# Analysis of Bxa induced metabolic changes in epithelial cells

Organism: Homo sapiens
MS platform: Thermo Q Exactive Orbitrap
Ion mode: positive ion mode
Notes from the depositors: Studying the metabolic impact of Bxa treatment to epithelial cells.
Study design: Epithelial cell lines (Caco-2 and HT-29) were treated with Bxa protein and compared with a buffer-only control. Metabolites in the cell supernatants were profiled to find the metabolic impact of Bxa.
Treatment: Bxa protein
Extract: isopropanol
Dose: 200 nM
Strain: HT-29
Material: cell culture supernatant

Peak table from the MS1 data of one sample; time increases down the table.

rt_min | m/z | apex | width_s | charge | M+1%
6.47 | 229.155 | 2.2e4 | 17 | - | -
6.47 | 165.113 | 5.5e4 | 19 | - | -
6.47 | 130.086 | 2.5e4 | 24 | - | -
6.47 | 239.149 | 2.1e4 | 25 | - | -
6.47 | 269.035 | 1.9e4 | 13 | - | -
6.48 | 371.316 | 4.6e4 | 22 | - | -
6.48 | 125.986 | 2.2e4 | 24 | - | -
6.48 | 482.406 | 3.6e4 | 24 | - | -
6.48 | 504.296 | 3.5e4 | 3 | 1 | 30
6.48 | 424.364 | 1.8e4 | 23 | 1 | 28
6.49 | 128.107 | 3.0e4 | 23 | - | -
6.49 | 231.116 | 1.8e4 | 21 | - | -
6.49 | 163.133 | 1.1e5 | 28 | - | -
6.49 | 250.988 | 4.5e4 | 17 | - | -
6.49 | 83.060 | 3.8e4 | 18 | - | -
6.49 | 570.458 | 2.6e4 | 18 | - | -
6.49 | 107.070 | 2.0e4 | 17 | - | -
6.49 | 468.390 | 1.9e4 | 19 | - | -
6.49 | 152.118 | 1.8e4 | 24 | - | -
6.50 | 156.138 | 2.8e4 | 9 | - | -
6.51 | 171.149 | 6.2e4 | 25 | 1 | 11
6.51 | 157.097 | 4.8e4 | 12 | - | -
6.51 | 419.063 | 2.2e4 | 12 | - | -
6.51 | 689.492 | 1.9e4 | 4 | 2 | 85
6.51 | 438.379 | 3.2e4 | 24 | - | -
6.51 | 335.106 | 2.6e4 | 14 | - | -
6.52 | 171.085 | 1.4e5 | 4 | - | -
6.52 | 74.096 | 1.2e5 | 18 | - | -
6.52 | 101.071 | 5.7e4 | 9 | - | -
6.52 | 146.081 | 2.5e4 | 26 | - | -
6.52 | 182.985 | 1.1e5 | 1 | - | -
6.52 | 348.138 | 8.1e4 | 3 | 1 | 19
6.52 | 113.964 | 5.4e4 | 2 | - | -
6.52 | 159.969 | 5.3e4 | 1 | - | -
6.52 | 184.986 | 4.9e4 | 2 | - | -
6.52 | 140.962 | 2.6e4 | 2 | - | -
6.52 | 139.988 | 2.1e4 | 3 | - | -
6.52 | 186.981 | 2.0e4 | 3 | - | -
6.53 | 158.027 | 8.9e4 | 17 | - | -
6.53 | 286.176 | 1.8e4 | 6 | - | -
6.54 | 172.133 | 4.8e4 | 15 | - | -
6.54 | 100.112 | 3.2e4 | 9 | - | -
6.54 | 725.521 | 2.6e4 | 4 | 2 | 95
6.54 | 313.882 | 2.2e4 | 10 | - | -
6.55 | 357.348 | 4.7e4 | 3 | 1 | 30
6.56 | 170.085 | 2.1e4 | 6 | - | -
6.56 | 217.015 | 1.8e4 | 5 | - | -
6.56 | 794.606 | 2.8e4 | 9 | - | -
6.57 | 152.071 | 2.0e5 | 7 | - | -
6.57 | 790.575 | 8.1e4 | 3 | 1 | 49
6.57 | 92.733 | 2.0e4 | 3 | - | -
6.58 | 170.077 | 1.8e4 | 6 | - | -
6.59 | 289.047 | 1.4e5 | 4 | 1 | 9
6.59 | 792.590 | 6.3e4 | 4 | 1 | 50
6.60 | 115.063 | 2.0e5 | 4 | 1 | 3
6.60 | 228.122 | 7.4e4 | 3 | 1 | 8
6.60 | 766.575 | 4.2e4 | 3 | 1 | 51
6.61 | 137.051 | 3.0e4 | 5 | - | -
6.61 | 90.066 | 2.0e4 | 3 | - | -
6.62 | 146.060 | 8.9e4 | 1 | - | -
6.63 | 796.585 | 4.0e4 | 6 | 1 | 58
6.63 | 520.333 | 3.9e4 | 5 | - | -
6.63 | 770.606 | 2.3e4 | 3 | 1 | 50
6.64 | 146.060 | 1.9e5 | 1 | - | -
6.64 | 157.076 | 8.2e4 | 4 | - | -
6.64 | 478.165 | 5.4e4 | 3 | 1 | 19
6.64 | 547.214 | 4.1e4 | 4 | 1 | 28
6.64 | 159.092 | 1.8e5 | 3 | 1 | 10
6.64 | 409.187 | 9.8e4 | 2 | 1 | 22
6.64 | 206.094 | 5.1e4 | 3 | 1 | 12
6.64 | 431.169 | 4.0e4 | 2 | 1 | 29
6.64 | 701.205 | 2.6e4 | 3 | 1 | 41
6.64 | 381.080 | 1.9e4 | 3 | - | -
6.65 | 144.081 | 5.7e4 | 3 | 1 | 12
6.65 | 132.081 | 4.5e4 | 3 | - | -
6.65 | 243.053 | 3.0e4 | 2 | - | -
6.65 | 170.060 | 2.9e4 | 3 | - | -
6.65 | 679.223 | 2.4e4 | 3 | 1 | 57
6.65 | 158.084 | 1.9e4 | 5 | - | -
6.65 | 475.133 | 5.1e4 | 4 | 1 | 27
6.65 | 591.178 | 5.1e4 | 5 | 1 | 29
6.65 | 221.092 | 5.0e4 | 3 | 1 | 11
6.65 | 768.590 | 3.3e4 | 3 | 1 | 45
6.65 | 158.060 | 2.5e4 | 4 | - | -
6.65 | 160.076 | 1.9e4 | 4 | - | -
6.66 | 146.092 | 2.0e5 | 4 | 1 | 4
6.66 | 798.601 | 4.2e4 | 3 | 1 | 58
6.66 | 145.076 | 3.0e4 | 5 | - | -
6.67 | 744.591 | 1.6e5 | 3 | 1 | 47
6.67 | 329.317 | 4.8e4 | 3 | 1 | 20
6.67 | 130.065 | 2.5e4 | 4 | - | -
6.67 | 780.553 | 2.3e4 | 6 | - | -
6.68 | 196.170 | 1.6e5 | 6 | - | -
6.68 | 122.096 | 1.2e5 | 8 | - | -
6.68 | 87.624 | 5.7e4 | 3 | - | -
6.68 | 87.625 | 3.4e4 | 3 | - | -
6.68 | 87.735 | 2.6e4 | 3 | - | -
6.68 | 87.400 | 2.5e4 | 3 | - | -
6.69 | 197.128 | 2.3e4 | 3 | - | -
6.69 | 170.077 | 2.8e4 | 4 | - | -
6.69 | 772.622 | 2.6e4 | 4 | 1 | 52
6.69 | 284.149 | 2.1e4 | 6 | - | -
6.70 | 772.585 | 6.3e4 | 4 | 1 | 51
6.71 | 716.559 | 2.0e4 | 4 | 1 | 62
6.71 | 196.170 | 1.9e5 | 3 | - | -
6.71 | 718.575 | 7.0e4 | 7 | 1 | 53
6.71 | 84.621 | 4.2e4 | 3 | - | -
6.72 | 84.510 | 6.2e4 | 3 | - | -
6.72 | 209.092 | 6.0e4 | 4 | 1 | 12
6.72 | 84.622 | 3.0e4 | 3 | - | -
6.72 | 303.071 | 4.9e4 | 9 | 1 | 12
6.72 | 170.085 | 2.8e4 | 10 | - | -
6.73 | 84.509 | 9.0e4 | 4 | - | -
6.73 | 170.077 | 2.8e4 | 8 | - | -
6.74 | 196.170 | 2.0e5 | 1 | - | -
6.74 | 746.570 | 1.6e5 | 3 | 1 | 44
6.74 | 74.096 | 1.5e5 | 6 | - | -
6.74 | 763.603 | 1.1e5 | 4 | 1 | 25
6.74 | 117.066 | 9.4e4 | 4 | - | -
6.74 | 165.113 | 3.5e4 | 6 | - | -
6.74 | 172.085 | 2.5e4 | 11 | - | -
6.74 | 423.065 | 2.5e4 | 7 | - | -
6.75 | 250.988 | 2.4e4 | 9 | - | -
6.75 | 269.035 | 1.8e4 | 7 | - | -
6.75 | 748.585 | 5.5e4 | 3 | 1 | 51
6.76 | 433.093 | 3.2e4 | 7 | 1 | 23
6.77 | 296.046 | 1.1e5 | 8 | 1 | 5
6.77 | 146.980 | 4.7e4 | 10 | - | -
6.77 | 171.185 | 4.1e4 | 7 | 1 | 13
6.77 | 324.077 | 2.2e4 | 4 | - | -
6.78 | 74.096 | 1.9e5 | 3 | 1 | 4
6.78 | 102.128 | 1.2e5 | 10 | - | -
6.78 | 100.112 | 3.1e4 | 8 | - | -
6.78 | 226.952 | 5.2e4 | 4 | - | -
6.78 | 134.060 | 4.2e4 | 11 | - | -
6.79 | 153.074 | 3.1e4 | 10 | - | -
6.79 | 158.964 | 1.8e4 | 4 | - | -
6.79 | 720.591 | 7.0e4 | 3 | 1 | 49
6.80 | 301.285 | 1.2e5 | 3 | 1 | 18
6.80 | 720.554 | 4.6e4 | 3 | 1 | 52
6.80 | 346.025 | 5.8e4 | 3 | 1 | 12
6.80 | 149.060 | 4.8e4 | 1 | - | -
6.80 | 250.178 | 3.6e4 | 10 | - | -
6.80 | 564.359 | 2.3e4 | 7 | 1 | 40
6.81 | 136.048 | 5.7e4 | 2 | - | -
6.81 | 756.552 | 5.3e4 | 4 | 1 | 35
6.81 | 552.167 | 4.5e4 | 6 | 1 | 20
6.81 | 742.573 | 1.8e4 | 2 | 1 | 38
6.81 | 325.053 | 1.8e4 | 12 | - | -
6.82 | 706.538 | 9.0e4 | 3 | 1 | 42
6.82 | 397.081 | 3.1e4 | 11 | 1 | 21
6.82 | 191.081 | 2.4e4 | 2 | - | -
6.82 | 406.132 | 2.1e4 | 2 | - | -
6.82 | 728.520 | 2.0e4 | 2 | - | -
6.82 | 128.131 | 1.2e5 | 1 | - | -
6.82 | 534.192 | 3.9e4 | 5 | 1 | 33
6.82 | 556.173 | 2.9e4 | 6 | 1 | 27
6.82 | 369.113 | 2.2e4 | 6 | - | -
6.83 | 146.117 | 2.8e4 | 3 | - | -
6.83 | 205.068 | 2.2e4 | 6 | - | -
6.83 | 692.559 | 2.1e4 | 4 | 1 | 50
6.84 | 367.110 | 3.6e4 | 5 | 1 | 17
6.84 | 772.236 | 3.0e4 | 4 | 1 | 24
6.84 | 175.140 | 1.9e5 | 2 | - | -
6.84 | 118.065 | 1.9e5 | 2 | 1 | 7
6.84 | 229.097 | 1.3e5 | 3 | 1 | 13
6.84 | 578.155 | 3.0e4 | 5 | 1 | 32
6.84 | 642.131 | 2.3e4 | 4 | 1 | 35
6.84 | 571.138 | 2.1e4 | 4 | 1 | 40
6.84 | 165.423 | 1.8e4 | 2 | - | -
6.85 | 107.049 | 8.2e4 | 3 | 1 | 8
6.85 | 167.085 | 3.8e4 | 2 | 1 | 20
6.85 | 677.703 | 3.5e4 | 2 | 2 | 62
6.85 | 227.079 | 2.6e4 | 4 | - | -
6.85 | 371.327 | 2.2e4 | 3 | - | -
6.85 | 465.099 | 1.8e5 | 5 | 1 | 24
6.85 | 771.233 | 8.8e4 | 3 | - | -
6.85 | 167.084 | 4.4e4 | 6 | 1 | 18
6.85 | 652.160 | 3.9e4 | 5 | 1 | 31
6.85 | 508.203 | 2.4e4 | 5 | 1 | 31
6.85 | 196.118 | 2.2e4 | 3 | - | -
6.85 | 148.076 | 1.9e4 | 4 | - | -
6.85 | 173.453 | 1.9e4 | 3 | - | -
6.86 | 118.065 | 2.0e5 | 2 | - | -
6.86 | 127.125 | 1.4e5 | 4 | 1 | 8
6.86 | 405.162 | 6.7e4 | 4 | 1 | 19
6.86 | 592.222 | 6.4e4 | 3 | 1 | 31
6.86 | 562.190 | 5.2e4 | 4 | - | -
6.86 | 776.580 | 3.3e4 | 3 | 1 | 46
6.86 | 353.147 | 2.5e4 | 2 | - | -
6.86 | 189.071 | 2.5e4 | 3 | - | -
6.86 | 109.092 | 2.2e4 | 3 | - | -
6.86 | 779.283 | 1.9e4 | 3 | 1 | 36
6.87 | 93.070 | 2.0e4 | 3 | - | -
6.88 | 218.100 | 9.3e4 | 4 | 1 | 10
6.88 | 278.038 | 4.4e4 | 7 | - | -
6.88 | 473.149 | 2.6e4 | 4 | - | -
6.89 | 74.096 | 9.7e4 | 3 | - | -
6.89 | 600.167 | 2.2e4 | 2 | 1 | 34
6.90 | 196.170 | 1.6e5 | 6 | - | -
